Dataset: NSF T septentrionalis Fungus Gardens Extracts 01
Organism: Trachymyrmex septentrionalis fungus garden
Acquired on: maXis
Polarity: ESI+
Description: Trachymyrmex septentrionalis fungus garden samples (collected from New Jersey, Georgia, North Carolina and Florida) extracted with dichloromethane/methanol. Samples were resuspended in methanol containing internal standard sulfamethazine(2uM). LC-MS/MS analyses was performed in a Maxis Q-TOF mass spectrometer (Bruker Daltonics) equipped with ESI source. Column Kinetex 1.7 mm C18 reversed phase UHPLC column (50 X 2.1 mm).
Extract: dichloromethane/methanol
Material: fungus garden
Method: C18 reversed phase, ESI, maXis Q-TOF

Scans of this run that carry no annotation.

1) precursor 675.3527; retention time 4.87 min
> 33 %: 331.1902
8–33 %: 345.1687 332.1946 313.1801
≤ 8 %: 314.1838 203.1054

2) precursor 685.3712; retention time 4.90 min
> 33 %: 355.1875
8–33 %: 356.1869 354.1772 353.1709 338.1813 337.1794 331.1915 269.1889
≤ 8 %: 332.1981 313.1856

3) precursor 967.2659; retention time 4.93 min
> 33 %: 287.0522 177.0546
8–33 %: 374.1332 373.1299 355.1184 337.1038 326.1110 301.0707 288.0595 201.0586

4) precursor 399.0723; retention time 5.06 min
> 33 %: 361.0203 343.0118 324.9992 285.1870
8–33 %: 397.1964 379.0310 356.9902 301.1846 288.0586 219.1174

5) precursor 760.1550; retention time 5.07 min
> 33 %: 658.2417 633.0970 477.1104 453.2813 413.2303 403.1541 399.0715 391.1810 313.0687 287.0552

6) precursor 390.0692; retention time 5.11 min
> 33 %: 388.2129 379.0345 361.0207 325.0001
8–33 %: 371.1878 345.1702 343.0063 331.1978 257.0286 187.0779

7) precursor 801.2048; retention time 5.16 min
> 33 %: 317.0678 177.0561
8–33 %: 605.3494 554.2131 465.1764 432.1761 349.1585 329.6660 287.0518 270.1897

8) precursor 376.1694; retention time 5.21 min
> 33 %: 376.1700 244.1128
8–33 %: 360.1758 358.1588 261.1623 245.1142 243.1039 229.0990 219.0998 209.1350

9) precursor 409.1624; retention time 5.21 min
> 33 %: 409.1624
8–33 %: 407.2355 373.2010 371.1183 255.0923 245.1158 219.1385 215.0873 205.1029 184.0757

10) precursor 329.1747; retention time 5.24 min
> 33 %: 329.1768 283.1701
8–33 %: 268.1428 246.1268 240.1169 230.1310 229.1233 214.0996 213.0930 201.0893

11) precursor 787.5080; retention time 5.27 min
> 33 %: 348.2519
8–33 %: 543.6492 517.2681 457.2850 392.2115 391.2071 376.2500 291.1543 184.0734 177.0564

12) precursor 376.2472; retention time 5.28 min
> 33 %: 245.0969 244.1135
8–33 %: 374.1407 315.1214 292.1506 260.1484 212.1181 196.1297 194.0931 185.1277

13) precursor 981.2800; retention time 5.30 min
> 33 %: 287.0544 193.0843 177.0532
8–33 %: 387.1396 355.1173 338.1162 337.0999 325.1072 293.0840 178.0563

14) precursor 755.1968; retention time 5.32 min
> 33 %: 301.0758
8–33 %: 713.9473 711.9472 460.2099 419.2111 410.1862 409.1532 393.2254 301.1429 184.0695

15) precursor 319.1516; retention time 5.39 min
> 33 %: 317.2077 271.2036 253.1940 215.1458 211.1477
8–33 %: 254.1961 243.2074 199.1489 189.0840 171.1188

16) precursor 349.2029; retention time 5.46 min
> 33 %: 285.1863
8–33 %: 287.1985 286.1855 256.2625 239.1798 215.1396 215.1078 203.1089 199.1448 181.0850

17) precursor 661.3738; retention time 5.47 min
> 33 %: 285.1845 203.1068
8–33 %: 287.1911 204.1104
≤ 8 %: 659.4047 429.2238 313.1835 286.1973 239.1866 215.1053

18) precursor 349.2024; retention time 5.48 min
> 33 %: 303.1990 285.1857 187.1106
8–33 %: 256.2664 247.1772 245.1517 203.1040 197.1359 187.1457 183.1220

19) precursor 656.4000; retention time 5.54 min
> 33 %: 357.2029 339.1943
8–33 %: 358.2077 340.1969
≤ 8 %: 359.2097 299.2034

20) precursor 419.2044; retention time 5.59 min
> 33 %: 219.0994
8–33 %: 401.2259 373.1733 362.1886 299.1643 283.0918 233.1259 220.1040 189.1273 184.0738

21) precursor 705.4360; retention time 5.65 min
> 33 %: 371.2194 357.2047
8–33 %: 703.4036 397.1832 372.2315 358.2042 355.1849 219.1185 215.1000 184.0762

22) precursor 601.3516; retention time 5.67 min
> 33 %: 301.1797
8–33 %: 302.1810 255.1737
≤ 8 %: 303.1873

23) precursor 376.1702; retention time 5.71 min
> 33 %: 376.1703 244.1111
8–33 %: 358.1559 245.1102 243.1084
≤ 8 %: 216.0921

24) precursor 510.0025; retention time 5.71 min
> 33 %: 480.4738 433.2469 395.4837 358.1637 349.1669 303.6714 287.1577 269.1866 203.1407 196.0755

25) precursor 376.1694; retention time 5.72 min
> 33 %: 376.1715 244.1117
8–33 %: 358.1591 245.1144 243.1062
≤ 8 %: 359.1664 357.2033 229.1018

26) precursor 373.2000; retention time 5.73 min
> 33 %: 373.1995 244.1111
8–33 %: 358.1601 270.2079 258.0455 243.1099 242.0944 239.1447 237.1299 230.0912

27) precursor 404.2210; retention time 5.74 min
> 33 %: 331.1293
8–33 %: 387.1925 332.1307 275.0689 232.0792 231.0767 175.0139
≤ 8 %: 333.1384 287.0529 189.1261

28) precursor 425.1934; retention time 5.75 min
> 33 %: 425.1918
8–33 %: 395.1462 351.0909 257.0625 250.0887 218.1649 217.1222 212.1330 205.1301 184.0735

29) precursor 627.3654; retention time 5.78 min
> 33 %: 325.1779
8–33 %: 624.3602 357.1734 343.2318 343.1860 326.1743 307.1650 219.0995 217.1261 197.0927

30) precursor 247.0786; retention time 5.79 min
> 33 %: 231.1334 219.0878 218.0947 189.0932 175.0770
8–33 %: 229.1301 218.0657 209.1314 179.0755

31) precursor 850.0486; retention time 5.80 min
> 33 %: 808.0051 437.1925
8–33 %: 808.9944 438.1945
≤ 8 %: 437.2532 435.1793 415.2132 299.1566 184.0807

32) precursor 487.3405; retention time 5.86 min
> 33 %: 487.3403 469.3362 452.3163 451.3231 441.3308 217.1635 187.1473
8–33 %: 405.3180 273.1800 251.1598

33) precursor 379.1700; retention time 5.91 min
> 33 %: 230.1046 229.1015
8–33 %: 343.0684 329.0964 247.1104 219.1192 219.0736 216.1009 190.0820 181.1031

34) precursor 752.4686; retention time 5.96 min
> 33 %: 184.0731
8–33 %: 750.4548 713.9655 566.6570 425.2011 415.6781 385.2000 359.2173 331.1843 209.1160

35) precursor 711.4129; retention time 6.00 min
> 33 %: 411.2043 393.1923 375.1824
8–33 %: 711.4120 412.2072 376.1856 367.2126 349.2025 331.1934
≤ 8 %: 394.2016

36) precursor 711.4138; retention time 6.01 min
> 33 %: 411.2052 393.1946 381.2561 377.2293 375.1838 359.2173 349.2038 332.2007 184.0748
8–33 %: 271.1471

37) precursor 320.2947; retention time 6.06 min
> 33 %: 320.2950 301.2157 273.2189 255.2121 212.2383
8–33 %: 318.1883 261.1860 215.1833 213.1670 198.1338

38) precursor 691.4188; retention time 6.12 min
> 33 %: 357.2018 329.2089 184.0731
8–33 %: 689.4106 672.4272 375.2100 359.2210 358.2112 355.1891 331.1920

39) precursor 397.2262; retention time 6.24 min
> 33 %: 397.2272 361.2042
8–33 %: 379.2120
≤ 8 %: 364.1916 362.2050 361.3951 343.1860 229.0967 184.0760 175.1490

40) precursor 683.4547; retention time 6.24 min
> 33 %: 683.4539 397.2271 379.2151 361.2046
8–33 %: 681.3797 639.4843 380.2225 339.2450 321.1331 273.1815

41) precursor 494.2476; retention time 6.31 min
> 33 %: 476.2411 360.1746 244.1134
8–33 %: 494.2506 415.3022 361.1801 245.1050
≤ 8 %: 364.1227 243.1119 203.0879

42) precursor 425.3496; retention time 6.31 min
> 33 %: 425.3456 366.2983
8–33 %: 409.3325 408.3191 408.1762 407.1736 389.1553 371.1605 359.1600 231.0801

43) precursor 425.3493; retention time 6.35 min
> 33 %: 407.1669 405.1593 371.1586 366.2986 302.1385 256.0930 247.1190 247.0848 233.1395 175.1201

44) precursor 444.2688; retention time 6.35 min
> 33 %: 363.1961 362.1905
8–33 %: 444.2670
≤ 8 %: 364.2008 299.2000 285.1832 246.1294 244.1164 212.1015 205.1082

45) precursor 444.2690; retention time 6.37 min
> 33 %: 362.1904
8–33 %: 444.2751 442.2509 363.1924 360.1711 244.1114
≤ 8 %: 356.1939 316.1239 305.2243 181.0960

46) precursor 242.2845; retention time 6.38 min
> 33 %: 242.2822
8–33 %: 228.0936 203.1432 203.0865

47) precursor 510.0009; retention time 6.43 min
> 33 %: 508.2645 492.2356 245.1177 244.1106
8–33 %: 490.2119 474.2202 395.4837 313.2763 267.1596 266.1395

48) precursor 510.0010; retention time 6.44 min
> 33 %: 508.2671 490.2178 413.3447 374.1797 244.1103
8–33 %: 508.3866 395.4838 248.1033 246.0946 237.1602

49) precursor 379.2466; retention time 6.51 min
> 33 %: 377.2134 261.1459 258.1267 257.1193 245.0937 232.0986 231.1068 229.0998 216.0936 202.1120

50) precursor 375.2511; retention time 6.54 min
> 33 %: 373.2378 283.2839 260.1411 259.1435 257.1198 256.1141 246.1058 244.1176 221.0901 211.1496

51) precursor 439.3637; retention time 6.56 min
> 33 %: 439.3588 422.3429 381.3209 380.3209 175.1224
8–33 %: 423.3415 390.1138 388.1026 245.1047 202.1690

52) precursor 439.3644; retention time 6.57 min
> 33 %: 439.3632 380.3151
8–33 %: 419.1711 405.1363 379.3331 336.3269 299.2058 247.1143 184.0773 181.0496

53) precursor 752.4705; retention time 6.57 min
> 33 %: 184.0728
8–33 %: 711.9585 593.3257 592.3037 441.2629 403.2420 389.2040 373.2392 341.2141 339.1881

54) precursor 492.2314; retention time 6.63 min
> 33 %: 492.2312
8–33 %: 360.1690 343.1482 265.1578 245.1200 244.1055 230.0934 229.1021 205.0987 189.1263

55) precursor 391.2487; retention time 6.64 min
> 33 %: 391.2448 374.2428 373.2356 184.0754
8–33 %: 346.1264 310.1916 267.1194 263.1174 233.1010 191.0830

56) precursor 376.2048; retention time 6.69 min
> 33 %: 376.2047
≤ 8 %: 374.2411 358.3084 276.2299 247.0746 246.1250 246.0991 245.1154 223.1208 215.0832

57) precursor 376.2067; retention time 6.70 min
> 33 %: 376.2061
≤ 8 %: 374.2791 374.2393 373.2375 258.1255 246.1347 245.1040 244.1114 230.1031 215.0885

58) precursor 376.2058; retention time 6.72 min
> 33 %: 376.2058 374.2381
8–33 %: 373.2379 246.1268 230.0940 217.1033
≤ 8 %: 351.1610 245.0962 204.1493 202.0758

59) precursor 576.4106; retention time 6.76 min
> 33 %: 277.2166 233.1875
8–33 %: 573.3841 508.2297 488.1842 373.2453 316.1563 292.0691 278.2184 251.1232

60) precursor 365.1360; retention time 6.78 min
> 33 %: 365.1350 301.2179 286.1586 255.2105
8–33 %: 350.1923 349.1839 287.1621 273.2172 217.1188 199.1450

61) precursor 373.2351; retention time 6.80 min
> 33 %: 373.2384
8–33 %: 345.1398 342.1329 337.2021 311.3126 292.2982 268.2958 246.1304 239.2430 214.1185

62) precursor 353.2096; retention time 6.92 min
> 33 %: 353.2078 337.2044
8–33 %: 319.1950
≤ 8 %: 351.3418 351.1762 334.3307 331.2136 275.1535 261.1841 181.0952

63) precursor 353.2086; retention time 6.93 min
> 33 %: 353.2101 337.2060
8–33 %: 338.2044 319.1950 235.1106
≤ 8 %: 351.3372 295.1821 281.1427 274.0258 173.0896

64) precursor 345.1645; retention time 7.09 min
> 33 %: 230.1049 229.1043
8–33 %: 316.1267 315.1430 269.1948 265.1024 228.0994 227.0938 226.0767 215.0868

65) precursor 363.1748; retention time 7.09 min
> 33 %: 233.1215 231.1116 229.1044 217.0927 216.0942
8–33 %: 344.1526 272.1378 247.1091 205.1006 189.0781

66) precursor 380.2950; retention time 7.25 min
> 33 %: 378.2206 286.1585
8–33 %: 287.1615 272.1420 263.1041 253.1958 219.1174 211.1480 185.1328 173.1306

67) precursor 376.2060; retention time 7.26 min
> 33 %: 376.2060
8–33 %: 286.1602
≤ 8 %: 287.1616 272.1434 271.1329 246.1287 245.1191 244.1133 230.0949 228.0925

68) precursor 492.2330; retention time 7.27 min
> 33 %: 492.2315
8–33 %: 408.2617 378.1790 376.2072 246.1252 244.1114 228.0896
≤ 8 %: 302.2392 245.1135 199.1445

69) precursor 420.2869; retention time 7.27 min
> 33 %: 420.2847
8–33 %: 418.2717 184.0735
≤ 8 %: 394.1960 388.0999 360.1685 338.2458 253.1287 253.0687 247.2033

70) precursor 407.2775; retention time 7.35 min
> 33 %: 231.1190 177.0539
8–33 %: 361.1855 360.1740 321.3286 263.1125 261.0990 259.1113 230.1039 216.0924

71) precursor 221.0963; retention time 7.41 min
> 33 %: 221.0928 202.0822 179.0794 178.0801
8–33 %: 206.0699 205.0603 203.0838 201.0668 191.0882 176.0605

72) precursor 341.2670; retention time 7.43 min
> 33 %: 221.0959
8–33 %: 255.2251 222.1067 203.0830 199.0633
≤ 8 %: 311.1942 269.1929 249.2188 242.1226 231.2095

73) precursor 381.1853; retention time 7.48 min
> 33 %: 379.2275 378.2206 286.1545 247.1088 245.0959 229.0987 219.1146
8–33 %: 273.1489 255.0815 230.0999

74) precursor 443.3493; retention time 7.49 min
> 33 %: 325.2518 297.2237 273.2327 232.2151 232.1466 229.1640 200.1138 186.0748 185.1292 169.1641

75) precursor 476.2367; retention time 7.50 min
> 33 %: 476.2357 244.1079
8–33 %: 414.2772 391.6981 360.1653 344.1489 343.1519 305.2105 231.1346 229.1029

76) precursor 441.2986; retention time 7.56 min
> 33 %: 363.2720 324.3290 267.0845 266.1976 265.1585 230.0988 224.1195 223.1064 213.1313 211.1493

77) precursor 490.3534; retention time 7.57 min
> 33 %: 488.3661 487.3601 435.3177 407.2977 337.2134 279.1729 244.1122 235.1179 232.1135 229.1041

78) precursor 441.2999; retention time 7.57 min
> 33 %: 351.2715 336.1833 335.1828 322.2741 283.2788 262.1434 221.1343 199.1056 191.0723 184.0757

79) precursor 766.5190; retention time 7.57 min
> 33 %: 589.4812 468.3744 467.3735 184.0709
8–33 %: 763.4687 763.3837 608.3471 591.4974 507.4057 499.2970

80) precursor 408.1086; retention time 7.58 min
> 33 %: 408.1081 242.1300 241.1248 240.1127
8–33 %: 271.0796 243.1332 239.1035 227.1076 209.0973 194.0731

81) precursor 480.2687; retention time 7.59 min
> 33 %: 480.2679
≤ 8 %: 478.2369 399.3196 382.3203 299.0648 271.1489 254.2191 231.1161 228.0945 190.1726

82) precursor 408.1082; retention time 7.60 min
> 33 %: 408.1078 242.1298 239.1085
8–33 %: 243.1332 241.1192 240.1124 225.0911 211.1156 209.0982 195.1141

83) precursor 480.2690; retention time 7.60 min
> 33 %: 480.2674
≤ 8 %: 477.2569 388.2063 381.3483 334.1616 296.1840 244.1116 242.1897 223.1734 216.0926

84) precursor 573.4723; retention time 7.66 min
> 33 %: 253.2167 235.2056 217.1959
8–33 %: 571.3212 492.2227 487.4026 469.4041 243.2099 237.2081 194.0585

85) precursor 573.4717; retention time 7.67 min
> 33 %: 492.2348 469.4010 275.1303 235.2045 217.1928
8–33 %: 493.2366 487.4103 373.1270 217.1131 187.1496

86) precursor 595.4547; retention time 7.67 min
> 33 %: 595.4543
≤ 8 %: 593.3291 392.3269 361.1992 317.2065 286.2651 275.1934 263.1145 239.1214 220.1190

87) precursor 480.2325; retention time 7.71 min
> 33 %: 480.2308 350.1526 244.1116
8–33 %: 351.1597 257.1178 245.1190 231.1146
≤ 8 %: 364.1692 258.1260 256.1114

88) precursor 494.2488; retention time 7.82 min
> 33 %: 494.2498 244.1111
8–33 %: 378.1829 365.1732 364.1720 257.1198 256.1122 245.1144
≤ 8 %: 492.2354 360.1852

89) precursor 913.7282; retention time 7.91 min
> 33 %: 517.2051 440.3571 439.3526 411.3642 249.1815 207.1732 191.1794 184.0732
8–33 %: 441.3589 315.2607

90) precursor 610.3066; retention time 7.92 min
> 33 %: 610.3120 592.3027 477.2380 476.2326 429.3699 361.1754 360.1725 244.1105
8–33 %: 608.2940 607.4599

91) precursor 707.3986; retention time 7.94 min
> 33 %: 707.3995
≤ 8 %: 705.4892 705.4261 705.3762 704.4390 644.4556 333.1615 313.0820 241.2063 184.0768

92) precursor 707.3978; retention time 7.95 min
> 33 %: 707.3983
≤ 8 %: 705.5018 705.4413 705.3859 703.4819 688.4799 351.2092 335.2209 244.0321 184.0749

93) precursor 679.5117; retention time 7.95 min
> 33 %: 677.4340 566.4232 538.4263 467.3914 453.3391 382.3074 340.2592 298.2162 283.2747 269.2243

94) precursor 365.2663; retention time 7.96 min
> 33 %: 365.2632
8–33 %: 363.1493 317.2515 256.3024 247.1097 233.1338 232.1243 229.0988 216.0888 197.0569

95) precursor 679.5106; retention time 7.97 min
> 33 %: 677.4850 676.4349 580.4656 566.4273 453.3422 382.3088 365.2682 298.2097 269.2198 225.1967

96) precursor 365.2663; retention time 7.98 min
> 33 %: 365.2657
8–33 %: 363.1686 346.1259 259.0774 247.1127 245.0938 219.1074 218.1048 203.0828 194.1121

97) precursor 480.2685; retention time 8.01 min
> 33 %: 480.2679
8–33 %: 244.1114
≤ 8 %: 478.2568 362.1911 360.1714 355.2180 246.1240 245.1169 231.1105 230.0973

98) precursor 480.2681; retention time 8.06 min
> 33 %: 480.2633 478.2517
8–33 %: 244.1118
≤ 8 %: 350.1545 230.0972

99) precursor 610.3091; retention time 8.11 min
> 33 %: 610.3058 608.2959 594.3121 593.3046 592.2988 476.2335 360.1736 244.1089
8–33 %: 608.4717 477.2444

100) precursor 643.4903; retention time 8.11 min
> 33 %: 333.2405
8–33 %: 641.3679 640.3102 365.3185 334.2448 313.2758 244.1267
≤ 8 %: 477.2403 383.1843 217.1020

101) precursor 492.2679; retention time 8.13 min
> 33 %: 492.2678
8–33 %: 245.1180 244.1146
≤ 8 %: 476.2271 378.1849 376.1716 364.1692 257.1130 230.1031 216.0952

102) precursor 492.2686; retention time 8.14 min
> 33 %: 492.2677 244.1124
8–33 %: 245.1172
≤ 8 %: 379.1796 364.1726 362.1898 257.1180 245.1429 232.1276 230.1041

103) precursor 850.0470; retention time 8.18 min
> 33 %: 808.0013
8–33 %: 847.4683 808.9963 184.0731
≤ 8 %: 847.5174 573.4786 523.4618 436.2232 387.1164 259.2032

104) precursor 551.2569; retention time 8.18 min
> 33 %: 551.2510 520.2355 519.2256
8–33 %: 549.4000 549.3613 549.3273 531.3850 376.2517 232.1387 202.1660

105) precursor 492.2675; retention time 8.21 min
> 33 %: 492.2684
≤ 8 %: 360.1724 343.1427 258.1262 257.1146 245.1167 244.1117 231.1167 216.0964 215.0882

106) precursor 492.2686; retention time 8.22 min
> 33 %: 492.2670
8–33 %: 244.1124
≤ 8 %: 376.2090 246.1283 245.1170 235.1138 231.1156 230.0978 216.0971 215.0834

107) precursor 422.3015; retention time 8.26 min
> 33 %: 422.3012 404.2916
8–33 %: 405.2898
≤ 8 %: 419.3476 406.3066 389.1777 315.0947 261.1837 253.1913 183.1288

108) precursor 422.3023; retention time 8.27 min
> 33 %: 422.3038 404.2910
8–33 %: 405.2928 311.3160 302.0855 291.2096 258.1140 235.0597 199.1475 190.0889

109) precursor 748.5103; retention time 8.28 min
> 33 %: 587.4689 572.4820 571.4678 480.3671 479.3709 478.3983 477.3951 184.0755
8–33 %: 603.5362 313.2747

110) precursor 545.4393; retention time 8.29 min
> 33 %: 485.3207
8–33 %: 487.3364 486.3254 454.2995 453.2939 301.2395
≤ 8 %: 543.3615 228.0933 195.1350 181.1629

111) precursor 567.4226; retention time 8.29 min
> 33 %: 567.4220
8–33 %: 368.3520 280.1565 243.1759 235.1589 234.1553 207.1328
≤ 8 %: 547.1523 225.1271 183.1012

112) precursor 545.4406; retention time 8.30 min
> 33 %: 486.3273 485.3240
8–33 %: 487.3301 453.2982
≤ 8 %: 454.2949 429.2887 231.1152

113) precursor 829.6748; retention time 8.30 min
> 33 %: 505.4306 488.4132 487.4122 469.4011 235.2051 184.0749
8–33 %: 757.6305 739.6370 253.2167 236.2087

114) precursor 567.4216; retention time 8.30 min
> 33 %: 567.4229
8–33 %: 262.1516 193.0935
≤ 8 %: 565.4510 565.2841 425.3438 369.3530 368.3505 284.1348 204.1334

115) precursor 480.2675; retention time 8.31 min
> 33 %: 480.2676
8–33 %: 478.2539
≤ 8 %: 362.1875 246.1266 245.1156 244.1104 230.0963 228.0894

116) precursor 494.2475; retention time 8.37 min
> 33 %: 494.2469 492.2674 244.1124
8–33 %: 378.1832 364.1678 260.1427 257.1191 245.1162
≤ 8 %: 365.1659 231.1112

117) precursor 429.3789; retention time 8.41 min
> 33 %: 412.3680 411.3586 393.3521
8–33 %: 427.3494 410.3464 309.2605 285.2194 253.1932 229.1933 227.1798

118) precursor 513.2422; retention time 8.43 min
> 33 %: 511.3155 510.3145 231.1090 221.0972
8–33 %: 511.2742 510.2779 331.1495 299.0453 245.1074 222.1020
